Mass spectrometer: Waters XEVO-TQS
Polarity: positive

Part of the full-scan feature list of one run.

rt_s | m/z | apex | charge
516 | 489.669 | 1.1e7 | -
516 | 753.770 | 1.0e7 | -
516 | 577.620 | 9.3e6 | -
516 | 628.315 | 8.8e6 | -
516 | 540.366 | 8.6e6 | -
516 | 121.058 | 8.6e6 | -
516 | 150.509 | 6.9e6 | -
516 | 623.323 | 6.8e6 | -
519 | 666.336 | 1.7e7 | -
519 | 534.541 | 1.4e7 | -
519 | 446.397 | 1.3e7 | -
519 | 754.218 | 1.2e7 | -
519 | 534.605 | 1.1e7 | -
519 | 665.696 | 1.1e7 | -
519 | 797.999 | 1.1e7 | -
519 | 446.525 | 1.1e7 | -
519 | 540.494 | 9.7e6 | -
519 | 534.733 | 8.4e6 | -
519 | 797.679 | 7.6e6 | -
519 | 489.605 | 7.1e6 | -
519 | 496.262 | 7.0e6 | -
522 | 534.029 | 2.2e7 | -
522 | 578.324 | 2.1e7 | -
522 | 534.349 | 2.1e7 | -
522 | 533.901 | 1.8e7 | -
522 | 710.054 | 1.5e7 | -
522 | 621.786 | 1.5e7 | -
522 | 665.632 | 8.6e6 | -
525 | 533.965 | 2.0e7 | -
525 | 622.298 | 1.9e7 | -
525 | 666.144 | 1.8e7 | -
525 | 578.452 | 1.7e7 | -
525 | 533.645 | 1.1e7 | -
525 | 606.360 | 9.0e6 | -
525 | 797.743 | 8.4e6 | -
525 | 578.964 | 8.4e6 | -
525 | 540.430 | 7.4e6 | -
528 | 621.914 | 1.8e7 | -
528 | 533.773 | 1.7e7 | -
528 | 446.077 | 1.5e7 | -
528 | 622.554 | 1.4e7 | -
528 | 622.682 | 1.1e7 | -
528 | 149.612 | 9.3e6 | -
528 | 578.900 | 8.0e6 | -
528 | 584.085 | 7.7e6 | -
528 | 628.379 | 7.3e6 | -
531 | 534.413 | 2.0e7 | -
531 | 446.013 | 1.3e7 | -
531 | 622.618 | 1.2e7 | -
531 | 798.319 | 1.1e7 | -
535 | 534.285 | 2.0e7 | -
535 | 534.477 | 1.7e7 | -
535 | 621.722 | 1.5e7 | -
535 | 709.990 | 1.4e7 | -
535 | 446.269 | 1.3e7 | -
535 | 754.090 | 1.3e7 | -
535 | 754.154 | 1.3e7 | -
535 | 798.383 | 1.2e7 | -
535 | 562.513 | 8.6e6 | -
538 | 666.272 | 1.6e7 | -
541 | 710.310 | 1.5e7 | -
541 | 445.949 | 1.3e7 | -
541 | 710.694 | 8.5e6 | -
541 | 666.784 | 7.4e6 | -
541 | 358.185 | 6.9e6 | -
544 | 622.362 | 1.7e7 | -
554 | 459.967 | 6.9e6 | -
557 | 684.066 | 4.7e7 | -
557 | 684.002 | 4.4e7 | -
557 | 683.810 | 4.1e7 | -
557 | 683.746 | 4.1e7 | -
557 | 684.130 | 4.0e7 | -
557 | 683.618 | 3.9e7 | -
557 | 684.514 | 3.7e7 | -
557 | 684.387 | 3.6e7 | -
557 | 683.554 | 3.4e7 | -
557 | 684.963 | 3.2e7 | -
557 | 684.643 | 3.1e7 | -
557 | 683.490 | 3.0e7 | -
557 | 684.835 | 3.0e7 | -
557 | 685.027 | 2.9e7 | -
557 | 684.706 | 2.8e7 | -
557 | 685.091 | 2.8e7 | -
557 | 685.475 | 2.2e7 | -
557 | 686.371 | 1.6e7 | -
557 | 686.435 | 1.5e7 | -
557 | 683.362 | 1.5e7 | -
557 | 686.499 | 1.4e7 | -
557 | 686.627 | 1.3e7 | -
557 | 686.563 | 1.3e7 | -
557 | 687.075 | 1.2e7 | -
557 | 686.947 | 1.2e7 | -
557 | 686.883 | 1.1e7 | -
560 | 684.899 | 3.2e7 | -
560 | 799.023 | 1.1e7 | -
560 | 798.511 | 1.1e7 | -
560 | 798.447 | 1.1e7 | -
560 | 798.703 | 1.0e7 | -
563 | 757.995 | 7.1e7 | -
563 | 757.803 | 7.0e7 | -
563 | 758.059 | 6.9e7 | -
563 | 757.931 | 6.8e7 | -
563 | 757.867 | 6.8e7 | -
563 | 757.739 | 6.7e7 | -
563 | 758.123 | 6.6e7 | -
563 | 757.611 | 6.3e7 | -
563 | 757.675 | 6.3e7 | -
563 | 758.187 | 6.3e7 | -
563 | 758.315 | 6.2e7 | -
563 | 758.251 | 5.9e7 | -
563 | 757.547 | 5.9e7 | -
563 | 758.507 | 5.8e7 | -
563 | 759.019 | 5.7e7 | -
563 | 758.699 | 5.7e7 | -
563 | 758.379 | 5.5e7 | -
563 | 758.891 | 5.5e7 | -
563 | 758.955 | 5.4e7 | -
563 | 758.571 | 5.2e7 | -
563 | 758.443 | 5.2e7 | -
563 | 759.083 | 5.1e7 | -
563 | 758.763 | 5.1e7 | -
563 | 758.827 | 5.0e7 | -
563 | 758.635 | 4.9e7 | -
563 | 757.483 | 4.9e7 | -
563 | 759.659 | 4.7e7 | -
563 | 759.403 | 4.7e7 | -
563 | 759.531 | 4.7e7 | -
563 | 759.275 | 4.7e7 | -
563 | 759.787 | 4.6e7 | -
563 | 759.595 | 4.6e7 | -
563 | 759.147 | 4.6e7 | -
563 | 759.723 | 4.6e7 | -
563 | 759.979 | 4.5e7 | -
563 | 759.211 | 4.5e7 | -
563 | 759.915 | 4.4e7 | -
563 | 759.339 | 4.4e7 | -
563 | 760.043 | 4.3e7 | -
563 | 759.851 | 4.1e7 | -
563 | 759.467 | 4.1e7 | -
563 | 757.419 | 4.1e7 | -
563 | 760.107 | 3.9e7 | -
563 | 760.171 | 3.7e7 | -
563 | 760.299 | 3.5e7 | -
563 | 760.235 | 3.3e7 | -
563 | 757.355 | 3.2e7 | -
563 | 760.363 | 2.9e7 | -
563 | 760.427 | 2.7e7 | -
563 | 760.555 | 2.6e7 | -
563 | 760.491 | 2.5e7 | -
563 | 760.811 | 2.3e7 | -
563 | 760.683 | 2.3e7 | -
563 | 760.747 | 2.2e7 | -
563 | 760.619 | 2.2e7 | -
563 | 761.067 | 2.1e7 | -
563 | 760.875 | 2.1e7 | -
563 | 760.939 | 2.1e7 | -
563 | 761.131 | 2.1e7 | -
563 | 761.003 | 2.0e7 | -
563 | 761.195 | 2.0e7 | -
563 | 761.259 | 1.9e7 | -
563 | 761.323 | 1.7e7 | -
563 | 757.291 | 1.6e7 | -
563 | 761.387 | 1.6e7 | -
563 | 798.639 | 1.5e7 | -
563 | 798.767 | 1.3e7 | -
563 | 761.451 | 1.3e7 | -
563 | 761.643 | 1.2e7 | -
563 | 798.959 | 1.2e7 | -
563 | 798.575 | 1.2e7 | -
563 | 798.895 | 1.2e7 | -
563 | 799.087 | 1.1e7 | -
563 | 761.963 | 1.1e7 | -
563 | 799.215 | 1.1e7 | -
563 | 761.515 | 1.1e7 | -
563 | 799.279 | 1.1e7 | -
566 | 516.746 | 1.2e7 | -
566 | 798.831 | 1.1e7 | -
569 | 831.986 | 4.0e7 | -
569 | 831.794 | 3.7e7 | -
569 | 831.602 | 3.6e7 | -
569 | 831.666 | 3.4e7 | -
569 | 831.858 | 3.4e7 | -
569 | 832.114 | 3.3e7 | -
569 | 831.538 | 3.2e7 | -
569 | 832.370 | 3.1e7 | -
569 | 833.074 | 3.1e7 | -
569 | 832.818 | 3.1e7 | -
569 | 832.946 | 3.1e7 | -
569 | 832.562 | 3.1e7 | -
569 | 832.690 | 3.0e7 | -
569 | 832.306 | 3.0e7 | -
569 | 833.394 | 3.0e7 | -
569 | 832.754 | 2.9e7 | -
569 | 833.010 | 2.9e7 | -
569 | 831.474 | 2.9e7 | -
569 | 832.498 | 2.9e7 | -
569 | 833.906 | 2.8e7 | -
569 | 832.626 | 2.7e7 | -
569 | 833.778 | 2.7e7 | -
569 | 833.586 | 2.7e7 | -
569 | 833.202 | 2.7e7 | -
569 | 833.266 | 2.6e7 | -
569 | 833.522 | 2.6e7 | -
569 | 833.138 | 2.6e7 | -
569 | 833.458 | 2.6e7 | -
569 | 833.714 | 2.5e7 | -
569 | 834.034 | 2.5e7 | -
569 | 833.970 | 2.5e7 | -
569 | 833.330 | 2.4e7 | -
569 | 834.226 | 2.3e7 | -
569 | 833.842 | 2.3e7 | -
569 | 834.290 | 2.2e7 | -
569 | 831.410 | 2.1e7 | -
569 | 834.162 | 2.1e7 | -
569 | 834.418 | 1.8e7 | -
569 | 834.930 | 1.7e7 | -
569 | 834.738 | 1.7e7 | -
569 | 834.546 | 1.6e7 | -
569 | 834.482 | 1.6e7 | -
569 | 834.674 | 1.4e7 | -
569 | 834.866 | 1.3e7 | -
569 | 542.158 | 1.3e7 | -
569 | 542.542 | 1.3e7 | -
569 | 542.222 | 1.2e7 | -
569 | 542.606 | 1.1e7 | -
573 | 832.050 | 3.5e7 | -
573 | 831.922 | 3.5e7 | -
573 | 831.730 | 3.4e7 | -
573 | 832.882 | 3.3e7 | -
573 | 832.178 | 3.2e7 | -
573 | 832.434 | 3.0e7 | -
573 | 833.650 | 3.0e7 | -
573 | 832.242 | 3.0e7 | -
573 | 834.098 | 2.2e7 | -
573 | 834.354 | 2.2e7 | -
573 | 831.346 | 1.6e7 | -
573 | 834.802 | 1.5e7 | -
573 | 834.994 | 1.5e7 | -
573 | 542.414 | 1.4e7 | -
573 | 542.478 | 1.3e7 | -
573 | 542.094 | 1.2e7 | -
576 | 570.835 | 1.7e7 | -
576 | 570.963 | 1.5e7 | -
576 | 571.475 | 1.5e7 | -
576 | 542.286 | 1.3e7 | -
576 | 542.030 | 1.1e7 | -
576 | 541.966 | 1.0e7 | -
579 | 571.155 | 1.8e7 | -
579 | 571.219 | 1.5e7 | -
579 | 571.539 | 1.5e7 | -
579 | 571.411 | 1.4e7 | -
579 | 571.091 | 1.4e7 | -
579 | 569.875 | 1.4e7 | -
579 | 571.027 | 1.4e7 | -
579 | 570.899 | 1.4e7 | -
579 | 571.283 | 1.4e7 | -
579 | 571.347 | 1.3e7 | -
579 | 571.603 | 1.3e7 | -
579 | 571.667 | 1.3e7 | -
588 | 842.419 | 1.2e7 | -
588 | 842.227 | 1.2e7 | -
588 | 842.547 | 1.1e7 | -
592 | 842.355 | 1.3e7 | -
592 | 842.099 | 1.2e7 | -
592 | 842.035 | 1.2e7 | -
592 | 842.291 | 1.1e7 | -
592 | 754.474 | 1.1e7 | -
592 | 754.218 | 1.1e7 | -
592 | 754.410 | 1.0e7 | -
592 | 686.627 | 9.2e6 | -
592 | 753.962 | 9.0e6 | -
595 | 842.163 | 1.4e7 | -
595 | 842.483 | 1.1e7 | -
595 | 754.090 | 1.1e7 | -
595 | 754.282 | 1.1e7 | -
595 | 754.346 | 1.1e7 | -
598 | 768.236 | 1.1e7 | -
601 | 782.253 | 1.8e7 | -
601 | 782.381 | 1.7e7 | -
601 | 781.997 | 1.4e7 | -
601 | 768.364 | 1.3e7 | -
601 | 751.082 | 1.0e7 | -
601 | 686.819 | 9.3e6 | -
604 | 782.445 | 1.6e7 | -
604 | 782.317 | 1.6e7 | -
604 | 782.189 | 1.5e7 | -
604 | 782.573 | 1.4e7 | -
604 | 782.125 | 1.4e7 | -
604 | 782.701 | 1.4e7 | -
604 | 782.061 | 1.3e7 | -
604 | 768.172 | 1.1e7 | -
607 | 796.399 | 2.0e7 | -
607 | 796.719 | 1.7e7 | -
607 | 782.509 | 1.6e7 | -
607 | 782.765 | 1.4e7 | -
607 | 797.551 | 1.2e7 | -
611 | 796.335 | 2.1e7 | -
611 | 796.591 | 2.1e7 | -
611 | 796.079 | 2.0e7 | -
611 | 796.527 | 2.0e7 | -
611 | 796.207 | 1.9e7 | -
611 | 796.655 | 1.9e7 | -
611 | 796.143 | 1.9e7 | -
611 | 796.271 | 1.8e7 | -
611 | 810.416 | 1.8e7 | -
611 | 810.480 | 1.8e7 | -
611 | 810.544 | 1.7e7 | -
611 | 796.911 | 1.6e7 | -
611 | 810.160 | 1.6e7 | -
611 | 782.637 | 1.5e7 | -
611 | 796.015 | 1.5e7 | -
611 | 796.783 | 1.5e7 | -
611 | 795.951 | 1.4e7 | -
611 | 796.847 | 1.4e7 | -
611 | 797.743 | 1.3e7 | -
611 | 809.968 | 1.3e7 | -
611 | 797.615 | 1.3e7 | -
611 | 797.679 | 1.3e7 | -
611 | 796.975 | 1.2e7 | -
611 | 797.039 | 1.2e7 | -
611 | 797.167 | 1.2e7 | -
611 | 797.807 | 1.1e7 | -
611 | 797.423 | 1.1e7 | -
611 | 797.871 | 1.1e7 | -
611 | 797.103 | 1.1e7 | -
611 | 797.487 | 1.1e7 | -
611 | 797.935 | 9.6e6 | -
611 | 798.063 | 9.0e6 | -
614 | 810.352 | 1.8e7 | -
614 | 796.463 | 1.8e7 | -
614 | 810.288 | 1.7e7 | -
614 | 810.224 | 1.5e7 | -
614 | 810.608 | 1.5e7 | -
614 | 810.800 | 1.4e7 | -
614 | 536.973 | 1.1e7 | -
614 | 537.101 | 9.8e6 | -
617 | 536.909 | 1.1e7 | -
617 | 709.733 | 1.0e7 | -
617 | 824.049 | 1.0e7 | -
620 | 810.096 | 1.6e7 | -
620 | 810.736 | 1.5e7 | -
620 | 810.672 | 1.5e7 | -
620 | 824.497 | 1.4e7 | -
620 | 824.433 | 1.4e7 | -
620 | 810.032 | 1.3e7 | -
620 | 824.177 | 1.2e7 | -
620 | 824.625 | 1.2e7 | -
620 | 824.241 | 1.1e7 | -
620 | 831.538 | 1.1e7 | -
620 | 810.928 | 1.0e7 | -
620 | 533.901 | 9.9e6 | -
620 | 824.753 | 9.8e6 | -
623 | 686.563 | 1.1e7 | -
623 | 686.755 | 1.1e7 | -
623 | 621.978 | 1.1e7 | -
623 | 537.229 | 1.0e7 | -
626 | 824.305 | 1.2e7 | -
626 | 534.029 | 1.0e7 | -
626 | 686.691 | 9.9e6 | -
630 | 709.798 | 1.0e7 | -
630 | 536.781 | 8.9e6 | -
633 | 710.310 | 1.1e7 | -
633 | 686.883 | 1.1e7 | -
633 | 710.246 | 1.0e7 | -
636 | 709.990 | 1.2e7 | -
636 | 832.050 | 9.9e6 | -
636 | 577.876 | 9.3e6 | -
639 | 535.693 | 1.5e7 | -
639 | 612.249 | 1.3e7 | -
642 | 535.501 | 1.3e7 | -
645 | 536.909 | 1.0e7 | -
645 | 760.491 | 9.7e6 | -
645 | 577.812 | 8.9e6 | -
649 | 490.181 | 1.2e7 | -
649 | 490.245 | 1.0e7 | -
649 | 536.461 | 9.8e6 | -
649 | 536.525 | 9.4e6 | -
649 | 490.053 | 8.8e6 | -
652 | 536.205 | 1.5e7 | -
652 | 362.858 | 9.5e6 | -
655 | 536.013 | 1.7e7 | -
655 | 686.947 | 1.1e7 | -
655 | 571.411 | 8.9e6 | -
655 | 666.208 | 8.8e6 | -
658 | 542.606 | 9.9e6 | -
661 | 687.011 | 1.0e7 | -
661 | 430.201 | 1.0e7 | -
661 | 534.413 | 9.4e6 | -
661 | 621.914 | 8.9e6 | -
664 | 536.077 | 1.7e7 | -
668 | 536.269 | 1.3e7 | -
668 | 536.397 | 1.1e7 | -
668 | 534.221 | 9.8e6 | -
668 | 389.361 | 9.0e6 | -
668 | 430.329 | 8.0e6 | -
671 | 535.565 | 1.4e7 | -
671 | 612.377 | 1.1e7 | -
671 | 686.819 | 9.8e6 | -
671 | 687.139 | 9.5e6 | -
671 | 832.882 | 9.2e6 | -
